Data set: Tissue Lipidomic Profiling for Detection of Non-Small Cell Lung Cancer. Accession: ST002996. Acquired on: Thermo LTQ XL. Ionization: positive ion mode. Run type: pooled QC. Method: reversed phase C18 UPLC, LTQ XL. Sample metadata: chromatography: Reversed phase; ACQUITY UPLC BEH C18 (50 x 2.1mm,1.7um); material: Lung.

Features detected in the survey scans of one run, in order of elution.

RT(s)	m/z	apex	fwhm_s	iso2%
1009	84.080	1.2e6	9	-
1009	690.616	1.3e5	5	15
1010	121.122	3.0e6	6	-
1010	102.127	9.4e5	4	-
1012	102.127	1.1e6	8	-
1013	102.091	7.6e5	3	-
1014	102.127	9.8e5	4	-
1014	59.060	6.2e5	4	-
1014	924.800	3.5e5	9	-
1016	84.080	1.1e6	4	-
1019	64.015	4.0e5	15	-
1020	900.801	3.4e6	8	11
1020	59.060	1.3e6	5	-
1020	61.064	6.1e5	3	-
1020	822.752	4.7e5	7	9
1020	666.615	1.9e5	5	12
1020	100.090	1.7e5	6	-
1021	874.786	8.0e6	7	12
1021	121.122	3.2e6	12	-
1021	848.770	2.4e6	7	9
1021	97.200	4.4e5	7	-
1021	97.311	2.4e5	7	-
1022	84.080	1.2e6	9	-
1023	102.091	9.4e5	6	-
1023	78.091	7.7e5	16	-
1023	103.111	6.4e5	7	-
1023	61.064	6.3e5	4	-
1023	79.075	1.6e5	52	-
1025	102.127	9.5e5	5	-
1025	61.064	4.9e5	3	-
1025	926.814	1.2e5	17	-
1026	121.122	2.8e6	4	-
1026	84.080	1.1e6	4	-
1026	102.127	1.0e6	4	-
1028	84.080	1.1e6	4	-
1028	103.111	6.3e5	7	-
1030	102.127	1.1e6	5	-
1034	121.122	2.8e6	6	-
1035	84.080	1.1e6	5	-
1036	84.080	1.1e6	4	-
1036	103.111	7.0e5	10	-
1036	78.091	6.5e5	5	-
1036	97.424	2.4e5	4	-
1037	876.802	4.5e6	7	11
1037	902.817	2.0e6	7	11
1037	59.060	9.8e5	4	-
1037	97.535	1.3e5	6	-
1038	850.786	1.7e6	6	8
1038	61.064	5.5e5	15	-
1038	79.075	1.8e5	16	-
1039	121.122	3.3e6	7	-
1039	59.060	9.3e5	10	-
1039	78.091	6.6e5	5	-
1041	64.015	3.5e5	14	-
1042	102.127	1.1e6	13	-
1042	102.091	8.7e5	12	-
1043	84.080	1.2e6	7	-
1043	121.122	3.0e6	4	-
1043	103.111	6.5e5	4	-
1045	121.122	2.9e6	5	-
1045	102.091	7.6e5	5	-
1046	102.127	1.1e6	5	-
1046	84.080	1.1e6	6	-
1046	64.015	2.9e5	4	-
1048	84.080	1.0e6	4	-
1050	121.122	2.8e6	7	-
1050	84.080	1.0e6	4	-
1051	78.091	3.0e5	15	-
1051	59.060	2.2e5	5	-
1053	84.080	1.1e6	3	-
1053	904.832	4.3e5	6	11
1054	102.127	1.1e6	3	-
1054	103.111	6.3e5	6	-
1054	878.816	2.5e5	6	12
1055	121.122	2.9e6	5	-
1055	102.127	1.0e6	6	-
1055	102.091	7.1e5	4	-
1055	61.064	3.4e5	12	-
1055	84.080	1.1e6	7	-
1056	121.122	3.0e6	6	-
1056	59.060	2.6e5	9	-
1057	102.127	1.2e6	7	-
1057	84.080	1.0e6	4	-
1057	102.091	6.6e5	7	-
1058	78.091	1.8e5	7	-
1059	102.091	6.8e5	4	-
1059	103.111	6.5e5	8	-
1059	64.015	2.5e5	5	-
1060	121.122	2.7e6	4	-
1060	78.091	2.6e5	15	-
1061	84.080	1.0e6	4	-
1061	102.091	6.2e5	7	-
1063	84.080	1.0e6	10	-
1065	102.127	1.1e6	5	-
1065	102.091	5.9e5	6	-
1067	102.127	1.2e6	4	-
1068	84.080	9.9e5	7	-
1069	102.127	1.1e6	5	-
1069	64.015	2.4e5	13	-
1072	84.080	1.1e6	4	-
1072	102.091	6.4e5	9	-
1072	102.127	1.0e6	4	-
1072	103.111	6.7e5	10	-
1074	121.122	2.8e6	4	-
1074	84.080	9.9e5	4	-
1075	102.127	1.1e6	5	-
1075	64.015	2.4e5	6	-
1075	78.091	1.6e5	4	-
1076	102.091	6.1e5	4	-
